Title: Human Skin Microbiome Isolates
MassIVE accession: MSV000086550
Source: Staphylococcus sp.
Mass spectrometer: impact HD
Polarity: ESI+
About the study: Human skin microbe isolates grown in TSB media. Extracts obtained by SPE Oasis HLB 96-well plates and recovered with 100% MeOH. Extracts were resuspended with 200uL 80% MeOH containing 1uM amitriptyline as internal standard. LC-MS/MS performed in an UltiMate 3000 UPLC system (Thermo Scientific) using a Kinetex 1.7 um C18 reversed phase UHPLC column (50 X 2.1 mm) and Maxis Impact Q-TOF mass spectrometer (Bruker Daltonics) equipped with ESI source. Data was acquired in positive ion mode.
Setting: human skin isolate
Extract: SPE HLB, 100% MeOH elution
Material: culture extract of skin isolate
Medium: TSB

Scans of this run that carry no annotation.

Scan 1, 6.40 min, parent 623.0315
mz,intensity
331.944,10
393.964,24
413.970,13
415.966,12
455.982,19
475.989,23
477.985,38
540.004,100
558.016,33
623.031,82

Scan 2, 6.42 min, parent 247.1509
mz,intensity
107.032,5
120.052,16
124.060,100
125.061,5
148.062,34
149.068,4
154.051,3
165.091,8
189.094,4

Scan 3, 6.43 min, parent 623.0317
mz,intensity
331.944,13
393.964,23
413.970,15
415.967,14
455.982,21
475.989,21
477.985,40
540.004,100
558.015,32
623.031,81

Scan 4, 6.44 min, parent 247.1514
mz,intensity
83.027,5
98.030,7
107.032,12
120.053,12
124.060,100
125.063,9
148.062,23
154.051,7
165.091,8

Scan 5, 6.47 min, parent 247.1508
mz,intensity
107.034,4
120.052,14
121.055,6
124.060,100
148.062,23
154.048,9
165.090,8

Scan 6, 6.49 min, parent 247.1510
mz,intensity
70.028,6
83.030,9
98.029,4
107.031,10
120.053,14
124.060,100
125.061,4
148.063,30
154.050,9
165.092,8

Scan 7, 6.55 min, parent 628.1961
mz,intensity
223.046,47
225.026,29
281.037,18
284.998,42
299.049,44
300.049,15
355.061,100
356.061,34
357.058,15
359.022,31

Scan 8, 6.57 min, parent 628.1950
mz,intensity
223.046,50
225.027,37
281.037,15
284.998,47
299.051,54
300.051,23
355.061,100
356.063,32
357.059,20
359.021,28

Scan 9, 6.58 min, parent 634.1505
mz,intensity
224.046,12
228.031,10
301.048,12
302.049,19
355.064,15
356.060,17
357.064,20
358.059,27
359.055,12
634.147,100

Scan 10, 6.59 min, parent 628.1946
mz,intensity
223.046,50
225.026,30
281.037,19
284.995,49
285.998,17
299.051,52
300.052,22
355.061,100
356.062,42
359.020,28

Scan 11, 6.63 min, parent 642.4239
mz,intensity
133.060,2
144.054,3
166.067,3
255.219,4
256.221,2
283.249,22
284.254,4
311.283,11
640.587,12
642.424,100

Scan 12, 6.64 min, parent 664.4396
mz,intensity
283.250,76
311.283,53
312.285,6
495.259,12
495.438,12
523.471,26
524.470,11
551.326,15
607.399,9
664.440,100

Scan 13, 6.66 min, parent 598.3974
mz,intensity
133.059,3
144.052,2
155.159,1
166.068,2
177.091,2
188.083,1
299.251,2
311.306,2
596.599,2
598.396,100

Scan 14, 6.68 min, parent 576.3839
mz,intensity
89.027,3
133.061,1
144.052,3
166.067,2
177.091,2
188.082,2
377.209,1
421.233,1
569.307,2
576.383,100

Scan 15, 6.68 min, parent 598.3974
mz,intensity
124.059,4
177.092,4
269.250,2
299.248,3
311.299,2
312.304,3
558.022,3
595.278,2
596.596,8
598.397,100

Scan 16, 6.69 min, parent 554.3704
mz,intensity
85.068,1
89.028,2
144.051,2
177.087,2
211.128,2
229.138,4
377.204,1
551.503,3
551.632,5
554.369,100

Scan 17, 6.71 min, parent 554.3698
mz,intensity
89.028,3
133.059,3
177.090,3
183.125,2
211.128,2
229.138,5
355.061,2
551.505,4
551.631,5
554.370,100

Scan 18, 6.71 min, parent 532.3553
mz,intensity
89.029,3
177.091,2
282.266,4
361.184,2
363.158,2
377.182,3
417.247,2
473.312,2
495.295,2
532.355,100

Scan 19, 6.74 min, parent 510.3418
mz,intensity
89.028,8
177.099,3
256.248,8
257.258,4
283.251,12
333.187,3
508.321,4
510.342,100

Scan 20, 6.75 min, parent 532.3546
mz,intensity
282.266,5
305.117,5
361.185,23
362.182,4
377.181,6
417.247,16
418.249,4
473.314,11
495.292,14
532.355,100

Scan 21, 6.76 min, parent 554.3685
mz,intensity
211.125,4
223.043,3
229.141,8
355.060,3
550.628,3
551.507,9
551.626,8
552.512,4
552.643,4
554.368,100

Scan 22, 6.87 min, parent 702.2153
mz,intensity
194.982,24
223.046,39
225.025,23
284.995,36
299.050,63
355.060,100
356.061,35
359.019,49
360.022,24
371.093,24

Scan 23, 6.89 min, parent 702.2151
mz,intensity
223.046,46
225.025,29
284.997,42
299.050,59
300.051,20
355.061,100
356.062,31
357.060,26
359.019,57
371.093,23

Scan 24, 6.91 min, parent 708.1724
mz,intensity
224.049,8
355.059,7
356.063,15
357.060,22
358.057,12
360.020,7
537.484,26
538.491,8
551.505,7
708.171,100

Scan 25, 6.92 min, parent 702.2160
mz,intensity
223.046,37
225.026,22
284.996,33
299.050,60
355.061,100
356.061,37
357.059,21
359.019,52
360.021,22
371.093,19

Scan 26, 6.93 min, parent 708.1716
mz,intensity
223.047,12
356.059,11
357.059,16
358.061,13
361.013,11
535.468,11
537.484,38
538.489,25
551.500,11
708.173,100

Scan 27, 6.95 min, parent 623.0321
mz,intensity
331.943,13
393.963,24
413.971,16
415.966,13
455.983,20
475.990,23
477.986,39
540.004,100
558.017,31
623.032,78

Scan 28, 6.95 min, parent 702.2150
mz,intensity
194.982,28
223.045,46
284.996,38
299.049,60
355.061,100
356.060,41
357.060,20
359.021,57
371.091,21
429.083,26

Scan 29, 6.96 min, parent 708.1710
mz,intensity
194.984,29
495.262,50
496.264,27
537.485,98
538.485,54
551.325,58
551.501,25
607.396,38
663.454,44
708.168,100

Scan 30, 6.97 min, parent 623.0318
mz,intensity
331.944,12
393.963,21
413.971,15
415.966,13
455.983,21
475.990,22
477.985,37
540.004,100
558.015,34
623.032,78
